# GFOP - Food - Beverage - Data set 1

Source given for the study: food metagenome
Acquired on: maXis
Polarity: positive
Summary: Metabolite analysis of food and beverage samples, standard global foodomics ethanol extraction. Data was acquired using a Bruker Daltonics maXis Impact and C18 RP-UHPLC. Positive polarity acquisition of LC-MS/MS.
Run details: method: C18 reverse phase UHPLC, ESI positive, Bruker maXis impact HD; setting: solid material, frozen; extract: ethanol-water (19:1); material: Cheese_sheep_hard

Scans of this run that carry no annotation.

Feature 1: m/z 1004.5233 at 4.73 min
#Peak m/z  Abundance %
491.240  100
735.356  92
1004.523  84
736.359  42
326.164  29
806.392  28
492.243  27
227.098  21
570.281  19
839.448  19
514.292  17
471.214  16
807.395  13
245.123  11

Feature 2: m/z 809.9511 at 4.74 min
#Peak m/z  Abundance %
809.950  100
169.130  86
258.102  79
681.404  75
681.904  69
230.108  68
342.232  62
197.124  56
800.946  56
801.447  55
437.195  40
240.093  37
338.128  33
801.949  32

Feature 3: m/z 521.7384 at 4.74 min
#Peak m/z  Abundance %
375.671  100
376.174  49
521.737  35
389.669  33
334.152  33
448.207  25
398.673  23
334.654  19
390.170  15
120.079  14
448.710  14
399.176  12
311.150  12
376.671  11

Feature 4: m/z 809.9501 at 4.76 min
#Peak m/z  Abundance %
169.130  100
258.102  85
230.107  81
809.951  78
681.403  71
681.905  62
197.124  61
342.229  61
801.445  52
800.943  46
437.195  41
240.092  38
338.126  37
212.097  32

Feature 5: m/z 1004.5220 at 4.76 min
#Peak m/z  Abundance %
491.239  100
735.354  89
1004.520  63
736.357  38
326.164  37
806.389  27
492.243  27
227.098  27
570.280  19
839.447  19
471.212  18
514.290  17
217.129  13
245.122  13

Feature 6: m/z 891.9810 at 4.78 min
#Peak m/z  Abundance %
891.981  100
292.122  74
421.162  57
136.072  46
342.230  33
681.402  31
181.093  28
681.904  23
730.359  17
169.129  15
197.124  14
275.096  13
422.165  13
617.278  12

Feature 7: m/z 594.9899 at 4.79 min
#Peak m/z  Abundance %
136.072  100
292.122  64
181.093  52
421.161  33
169.130  25
183.145  22
275.096  17
197.123  17
132.099  15
70.064  14
86.095  12
258.102  12
342.231  11
211.139  10

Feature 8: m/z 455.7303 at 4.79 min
#Peak m/z  Abundance %
136.072  100
181.093  41
292.120  27
421.163  14
86.095  11
137.074  11
169.130  10
147.039  10
293.125  10
424.184  10
352.655  9
119.046  9
409.200  8
227.099  8

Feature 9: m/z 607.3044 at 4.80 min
#Peak m/z  Abundance %
136.072  100
181.092  30
292.122  15
137.074  8
169.129  8
147.041  6
275.099  6
545.773  5

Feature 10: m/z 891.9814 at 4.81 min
#Peak m/z  Abundance %
891.981  100
292.122  98
421.162  70
136.072  59
342.231  40
181.093  37
681.403  35
681.905  27
730.360  20
169.130  19
197.124  19
275.096  17
293.126  17
211.139  15

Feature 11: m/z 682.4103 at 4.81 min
#Peak m/z  Abundance %
185.161  100
231.165  84
510.791  73
511.293  46
183.145  43
567.331  42
213.155  41
86.095  35
404.718  34
211.139  34
567.833  34
462.267  28
441.297  27
461.258  25

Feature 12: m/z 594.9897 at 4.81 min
#Peak m/z  Abundance %
136.073  100
292.121  65
181.092  53
421.162  34
169.129  27
183.144  24
197.123  19
70.065  14
132.098  14
293.124  12
258.101  12
86.095  12
275.095  10
264.128  8

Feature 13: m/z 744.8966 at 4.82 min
#Peak m/z  Abundance %
229.149  100
169.130  83
338.127  60
437.193  57
409.199  46
197.124  18
550.273  14
230.151  14
410.202  13
438.198  13
686.380  12
339.129  11
170.133  11
624.860  10

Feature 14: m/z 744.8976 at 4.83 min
#Peak m/z  Abundance %
229.149  100
169.130  85
338.127  65
437.193  53
409.200  44
197.123  24
230.153  16
550.274  14
438.199  14
70.064  13
410.203  11
339.130  11
170.132  9
624.864  9

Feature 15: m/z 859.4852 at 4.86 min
#Peak m/z  Abundance %
859.481  100
258.102  100
169.130  74
230.108  69
197.124  53
730.935  52
731.439  51
441.298  43
850.981  40
231.165  40
850.481  40
437.194  39
240.091  31
310.205  31

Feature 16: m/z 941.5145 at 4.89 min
#Peak m/z  Abundance %
941.515  100
292.122  61
421.162  51
136.072  33
441.297  23
730.936  22
181.093  22
730.360  18
731.437  17
825.934  14
826.436  13
617.279  13
882.976  12
882.475  12

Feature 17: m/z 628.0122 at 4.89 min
#Peak m/z  Abundance %
136.072  100
292.123  77
181.093  54
231.165  44
421.162  38
169.130  29
86.095  27
197.123  22
275.096  16
183.145  16
258.102  13
293.126  13
137.076  10
70.065  10

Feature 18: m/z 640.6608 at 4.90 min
#Peak m/z  Abundance %
136.072  100
181.093  36
292.123  22
169.129  12
137.075  12
275.096  9
421.161  7
147.040  6
258.102  5
258.070  5
293.127  5
197.123  4
86.095  4
182.094  4

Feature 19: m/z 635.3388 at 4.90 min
#Peak m/z  Abundance %
136.072  100
181.093  42
292.122  35
231.165  17
169.130  15
421.162  12
275.098  11
137.075  9
86.095  9
197.124  8
147.040  8
258.102  7
264.130  5
258.072  5

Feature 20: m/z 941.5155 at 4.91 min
#Peak m/z  Abundance %
941.516  100
292.123  80
421.163  67
136.073  41
441.298  28
181.093  26
730.937  24
730.361  22
731.439  18
825.935  15
617.280  15
197.124  15
422.166  14
231.165  13

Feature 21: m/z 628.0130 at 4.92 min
#Peak m/z  Abundance %
136.073  100
292.123  72
181.093  55
231.165  45
169.129  30
421.162  29
86.095  26
197.123  18
293.127  16
275.097  14
183.145  14
258.100  13
264.128  11
510.792  11

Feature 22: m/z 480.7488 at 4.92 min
#Peak m/z  Abundance %
136.073  100
181.093  30
292.122  23
457.720  20
169.129  10
147.039  8
167.077  8
458.223  8
352.654  8
91.052  8
275.094  7
409.194  7
421.163  7
137.076  7

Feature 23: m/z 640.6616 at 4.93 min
#Peak m/z  Abundance %
136.072  100
181.092  31
292.122  26
554.236  20
137.077  13
169.131  11
421.161  8
231.168  6
147.040  6
212.098  6
230.109  6
595.307  5
119.045  5
70.064  5

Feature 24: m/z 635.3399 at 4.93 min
#Peak m/z  Abundance %
136.072  100
181.093  46
292.120  29
169.129  20
231.164  13
293.125  10
137.074  8
70.066  8
182.097  8
197.125  7
554.230  7
275.098  7
462.263  7
211.140  7

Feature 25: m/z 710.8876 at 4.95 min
#Peak m/z  Abundance %
227.098  100
686.420  63
491.240  49
326.163  40
199.104  34
265.149  25
687.425  22
392.239  21
615.385  19
492.244  15
166.082  14
578.816  13
253.161  13
228.101  12

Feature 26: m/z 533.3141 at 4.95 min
#Peak m/z  Abundance %
462.256  100
337.246  49
463.263  37
126.019  16
480.264  15
319.233  14
227.136  14
338.254  10
481.271  9
208.053  9
148.001  9
464.255  8
484.237  7
185.127  7

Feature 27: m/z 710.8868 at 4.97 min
#Peak m/z  Abundance %
227.098  100
686.421  46
491.239  34
326.164  31
199.103  30
687.423  20
265.149  18
615.385  17
166.082  16
392.240  15
228.100  13
217.129  12
253.160  11
70.065  10

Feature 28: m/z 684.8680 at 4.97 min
#Peak m/z  Abundance %
199.140  100
583.310  75
171.145  67
227.097  66
455.256  42
150.055  36
199.103  35
342.173  34
489.228  34
584.313  30
263.135  28
86.095  24
340.178  20
427.263  17

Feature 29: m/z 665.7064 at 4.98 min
#Peak m/z  Abundance %
231.165  100
249.155  85
136.072  83
405.204  65
86.095  61
534.245  58
622.014  54
258.102  48
169.130  44
277.148  43
292.121  40
101.068  36
197.124  33
183.143  31

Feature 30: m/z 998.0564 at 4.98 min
#Peak m/z  Abundance %
998.055  100
534.244  55
405.205  53
258.103  40
441.298  29
249.154  26
277.147  19
843.443  19
730.937  18
535.246  16
730.361  16
421.164  14
882.475  14
882.977  14

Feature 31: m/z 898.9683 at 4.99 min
#Peak m/z  Abundance %
725.403  100
489.227  74
583.311  67
227.097  52
726.405  41
626.338  37
707.393  36
230.108  32
331.154  32
296.190  30
340.179  29
395.257  24
584.313  22
490.230  19

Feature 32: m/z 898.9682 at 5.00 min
#Peak m/z  Abundance %
725.403  100
489.227  83
583.312  83
227.097  70
230.108  43
296.190  42
707.393  41
626.338  39
726.407  39
331.154  38
340.180  35
584.314  30
395.257  26
455.256  25

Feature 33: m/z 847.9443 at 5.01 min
#Peak m/z  Abundance %
489.228  100
227.098  95
624.358  92
583.312  75
296.190  47
340.179  42
584.315  37
525.294  37
606.348  34
395.258  34
490.229  30
263.137  28
625.359  28
199.104  24

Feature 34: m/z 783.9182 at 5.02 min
#Peak m/z  Abundance %
227.097  100
489.227  81
496.301  70
583.308  57
397.237  57
199.104  52
340.179  42
298.171  35
455.257  31
584.315  24
263.137  24
490.230  23
342.176  17
345.704  15

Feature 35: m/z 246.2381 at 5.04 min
#Peak m/z  Abundance %
246.237  100
228.228  19
106.084  15
88.075  12
202.210  5

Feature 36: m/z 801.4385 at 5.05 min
#Peak m/z  Abundance %
437.193  100
169.130  94
338.127  83
342.231  73
409.200  70
183.145  42
211.139  31
550.275  30
438.196  27
197.124  22
410.203  18
343.235  15
339.131  15
681.404  14

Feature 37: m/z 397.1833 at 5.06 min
#Peak m/z  Abundance %
120.078  100
375.670  30
326.136  17
376.174  15
121.082  11
334.151  11
311.150  11
336.155  7
325.153  6
334.656  6
285.122  5
72.079  5
390.165  5
276.126  5

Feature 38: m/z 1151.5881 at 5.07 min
#Peak m/z  Abundance %
735.355  100
1151.588  89
491.240  86
736.357  42
661.356  31
417.240  27
346.204  27
326.163  27
806.389  25
492.243  21
570.280  20
247.138  19
471.213  15
227.097  15

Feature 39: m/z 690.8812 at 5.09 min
#Peak m/z  Abundance %
136.072  100
249.155  62
277.149  23
334.169  18
217.130  14
137.075  13
227.099  13
401.276  11
642.416  11
690.885  10
437.249  9
199.139  8
199.104  8
173.128  7

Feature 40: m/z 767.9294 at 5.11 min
#Peak m/z  Abundance %
227.098  100
491.240  53
326.162  35
199.104  30
265.148  20
492.246  18
448.782  18
728.469  18
217.129  15
635.362  12
471.213  12
298.168  11
327.170  11
166.081  11

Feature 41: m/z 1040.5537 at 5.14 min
#Peak m/z  Abundance %
229.149  100
342.230  16
340.154  15
230.152  14
870.447  14
875.445  11
566.317  10
869.942  10
876.448  8
453.232  8
870.943  8
613.320  7
794.458  6
738.881  6

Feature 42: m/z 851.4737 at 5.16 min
#Peak m/z  Abundance %
437.194  100
169.130  67
409.199  61
338.128  61
231.165  58
441.298  41
550.275  38
211.139  28
183.145  26
438.197  25
324.223  17
607.296  16
197.123  16
410.204  15

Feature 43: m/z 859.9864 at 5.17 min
#Peak m/z  Abundance %
437.193  100
231.165  61
441.297  52
409.199  51
169.129  47
338.127  46
550.272  35
438.197  25
183.145  25
211.139  21
197.124  18
324.220  18
607.296  17
812.427  16

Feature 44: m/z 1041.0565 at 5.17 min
#Peak m/z  Abundance %
229.149  100
340.154  18
342.231  18
875.448  12
870.444  12
453.237  12
230.152  11
869.945  11
566.318  8
613.322  7
738.882  7
870.949  7
226.113  6
794.461  6

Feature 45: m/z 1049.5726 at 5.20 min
#Peak m/z  Abundance %
229.150  100
726.881  26
342.232  25
340.155  15
727.386  15
766.431  12
230.152  12
453.236  12
870.447  11
566.321  11
875.448  11
869.943  11
226.116  9
880.932  8

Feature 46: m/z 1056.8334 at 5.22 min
#Peak m/z  Abundance %
441.297  100
730.934  98
169.130  90
731.439  83
310.206  82
231.165  81
136.073  76
197.124  69
292.122  62
213.156  59
921.822  58
421.162  58
922.155  56
921.488  51

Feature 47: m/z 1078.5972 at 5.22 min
#Peak m/z  Abundance %
1078.595  100
261.154  76
374.236  68
794.394  52
342.232  51
1052.605  39
233.159  30
292.123  26
735.354  26
1053.605  25
795.397  24
421.163  23
665.350  21
491.238  21

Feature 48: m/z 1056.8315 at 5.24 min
#Peak m/z  Abundance %
169.130  100
441.298  75
310.204  75
136.072  74
231.164  73
730.935  71
197.123  70
213.155  58
731.438  51
185.161  49
292.122  49
421.164  48
921.496  44
922.152  41

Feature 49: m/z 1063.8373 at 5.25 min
#Peak m/z  Abundance %
169.130  100
441.300  89
136.072  74
731.439  73
310.205  71
197.123  68
231.166  67
730.935  65
213.157  55
421.161  52
211.139  45
931.496  40
185.162  40
292.123  37

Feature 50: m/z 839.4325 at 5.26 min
#Peak m/z  Abundance %
508.265  100
409.199  87
583.311  58
381.204  37
607.333  37
489.228  28
310.133  28
509.268  27
227.098  27
480.272  23
169.130  22
410.202  21
584.315  16
455.259  15

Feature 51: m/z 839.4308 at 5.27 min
#Peak m/z  Abundance %
409.198  100
508.264  78
583.311  61
381.205  48
169.130  38
227.097  33
607.331  33
509.269  32
489.227  28
410.200  28
480.274  26
455.256  23
310.131  23
584.316  21

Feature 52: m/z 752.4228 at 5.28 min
#Peak m/z  Abundance %
261.154  100
231.165  74
233.160  65
374.235  47
86.095  35
120.078  27
292.122  25
136.072  23
211.139  19
262.157  19
183.145  18
711.376  17
258.104  16
405.207  16

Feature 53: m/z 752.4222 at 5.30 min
#Peak m/z  Abundance %
261.154  100
233.159  68
231.165  64
374.236  44
86.095  35
120.078  32
292.122  27
183.144  23
136.072  22
258.102  16
262.157  16
421.164  15
711.381  15
169.130  15

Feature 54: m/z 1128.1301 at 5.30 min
#Peak m/z  Abundance %
1128.128  100
261.154  75
374.236  60
794.392  57
441.297  40
233.160  24
795.394  23
665.352  19
421.163  18
537.295  18
292.123  17
405.205  14
375.239  14
509.301  13

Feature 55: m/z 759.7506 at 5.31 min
#Peak m/z  Abundance %
261.153  100
233.160  95
231.166  80
120.079  64
374.237  42
86.095  41
136.072  27
292.124  20
234.162  18
375.238  15
262.160  15
441.302  14
249.156  14
70.063  13

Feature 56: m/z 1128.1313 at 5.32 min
#Peak m/z  Abundance %
261.153  100
374.236  91
1128.130  81
794.393  64
441.299  44
233.158  37
421.163  31
537.298  28
795.392  25
292.123  24
405.204  23
258.104  21
665.348  20
211.140  19

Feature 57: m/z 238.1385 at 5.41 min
#Peak m/z  Abundance %
178.118  100
136.109  27
148.072  22
238.139  15
179.121  11
109.062  9
149.078  4
135.102  4

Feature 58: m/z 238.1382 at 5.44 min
#Peak m/z  Abundance %
178.118  100
136.109  31
148.072  21
178.090  8
119.086  7
238.139  7
149.081  7
179.121  6
137.091  6
108.079  5

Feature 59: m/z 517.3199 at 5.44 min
#Peak m/z  Abundance %
464.272  100
465.273  26
339.256  17
466.281  10
486.259  10
340.265  10
354.169  9
321.251  9
148.000  8
243.203  7
126.016  6
229.157  5

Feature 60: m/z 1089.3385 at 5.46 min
#Peak m/z  Abundance %
726.885  100
727.386  78
244.159  41
727.884  37
340.155  34
935.536  24
541.287  21
296.190  19
988.530  19
566.319  19
453.239  17
728.384  17
197.123  16
870.450  14

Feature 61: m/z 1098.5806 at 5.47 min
#Peak m/z  Abundance %
726.882  100
727.385  83
244.160  42
727.888  37
213.156  20
728.387  17
185.159  14
340.158  13
541.282  12
870.446  11
376.214  10
583.297  9
296.191  9
871.457  8

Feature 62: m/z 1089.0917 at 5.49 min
#Peak m/z  Abundance %
726.886  100
727.386  90
244.160  42
727.888  42
340.153  40
541.287  32
296.190  29
453.237  26
935.539  23
226.114  23
870.453  22
197.123  21
566.320  21
988.537  18

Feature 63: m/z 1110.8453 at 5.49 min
#Peak m/z  Abundance %
726.882  100
727.385  75
300.187  51
727.885  44
244.161  39
935.535  28
541.286  23
453.238  20
201.120  18
1075.563  18
340.155  17
463.246  17
566.314  17
613.324  17

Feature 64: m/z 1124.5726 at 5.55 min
#Peak m/z  Abundance %
489.230  100
583.311  68
698.369  58
227.097  55
861.426  51
1071.543  31
340.177  25
453.238  25
263.136  24
490.226  24
584.312  22
200.100  21
1072.518  21
395.255  18

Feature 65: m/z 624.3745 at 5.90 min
#Peak m/z  Abundance %
622.017  100
539.996  10

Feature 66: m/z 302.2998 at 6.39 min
#Peak m/z  Abundance %
302.300  100
284.288  14
110.069  9
106.084  8
258.280  5

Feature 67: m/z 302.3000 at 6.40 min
#Peak m/z  Abundance %
302.300  100
284.289  20
106.083  6
285.297  4
88.073  3

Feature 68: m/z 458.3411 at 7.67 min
#Peak m/z  Abundance %
121.062  100
339.216  77
247.203  59
357.223  57
165.090  49
375.235  43
337.157  35
291.230  34
315.176  31
135.080  23
89.045  21
147.080  21
163.109  21
377.195  21

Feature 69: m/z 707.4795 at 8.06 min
#Peak m/z  Abundance %
707.482  100
291.232  3

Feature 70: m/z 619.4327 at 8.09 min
#Peak m/z  Abundance %
539.999  100
619.432  94
477.983  44
558.011  31
475.989  20
393.963  17
455.982  16
415.967  14
413.969  13
331.949  10
541.003  9
351.954  6
457.977  5
289.940  5

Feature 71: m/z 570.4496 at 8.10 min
#Peak m/z  Abundance %
133.083  100
89.060  47
371.224  42
177.110  32
372.220  11
134.089  11
283.172  10
239.140  7

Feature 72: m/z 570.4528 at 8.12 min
#Peak m/z  Abundance %
133.085  100
371.223  87
177.109  59
89.057  53
372.229  18
131.070  15

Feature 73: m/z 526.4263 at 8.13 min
#Peak m/z  Abundance %
133.085  100
89.059  52
327.199  52
177.110  34
239.137  10
328.206  8

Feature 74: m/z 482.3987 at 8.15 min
#Peak m/z  Abundance %
133.084  100
283.173  71
89.060  34
195.116  22
177.110  22

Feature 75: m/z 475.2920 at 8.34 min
#Peak m/z  Abundance %
251.043  100
363.169  87
307.106  82
364.171  22
308.110  18
252.047  13
419.225  6
269.053  4

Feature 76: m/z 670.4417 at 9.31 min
#Peak m/z  Abundance %
670.451  100
622.020  8
622.416  5

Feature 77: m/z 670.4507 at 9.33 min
#Peak m/z  Abundance %
670.449  100
670.947  70
669.423  5

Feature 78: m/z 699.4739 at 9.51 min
#Peak m/z  Abundance %
699.471  100
117.090  5

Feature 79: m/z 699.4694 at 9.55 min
#Peak m/z  Abundance %
699.473  100
698.459  9
698.968  5

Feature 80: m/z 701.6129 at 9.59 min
#Peak m/z  Abundance %
384.325  100
401.350  46
665.595  30
385.329  25
699.469  25
699.970  23
666.597  13
402.354  11
698.460  10
698.954  9
355.299  8
667.604  6
131.087  4

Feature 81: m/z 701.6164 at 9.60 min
#Peak m/z  Abundance %
384.323  100
401.350  30
385.326  30
698.458  24
699.975  22
699.471  21
665.594  20
698.966  14
666.593  9
355.302  8
402.352  5

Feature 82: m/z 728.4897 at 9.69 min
#Peak m/z  Abundance %
728.493  100
505.340  5

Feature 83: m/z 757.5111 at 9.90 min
#Peak m/z  Abundance %
757.514  100
447.287  5
184.074  4
755.437  4

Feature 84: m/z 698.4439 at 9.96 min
#Peak m/z  Abundance %
698.446  100
675.444  12
675.942  8
87.043  5
676.945  4

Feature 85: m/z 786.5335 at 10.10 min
#Peak m/z  Abundance %
786.536  100
184.071  6
117.091  4
505.331  4
389.253  4
186.121  3
621.405  3
605.553  2
679.457  2
563.365  2
284.811  2

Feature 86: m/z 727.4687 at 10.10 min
#Peak m/z  Abundance %
727.469  100
87.045  7
705.460  6

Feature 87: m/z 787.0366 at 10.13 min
#Peak m/z  Abundance %
787.038  100
785.528  13
184.071  5
447.297  4
117.093  3
737.496  3
563.367  2
389.244  2
679.448  2

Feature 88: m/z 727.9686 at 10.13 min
#Peak m/z  Abundance %
727.965  100
704.460  6
704.983  5

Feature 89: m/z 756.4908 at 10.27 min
#Peak m/z  Abundance %
756.488  100
733.474  5
87.045  4
733.994  4
533.328  3
707.456  3
184.074  3

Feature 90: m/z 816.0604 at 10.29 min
#Peak m/z  Abundance %
816.056  100
814.544  9
447.285  4
505.331  4
563.368  4
389.250  3
175.136  3
337.110  3
186.121  3
621.412  2

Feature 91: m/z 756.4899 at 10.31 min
#Peak m/z  Abundance %
756.488  100
475.281  6
733.990  5
87.045  4
417.245  4
650.414  4
734.491  4
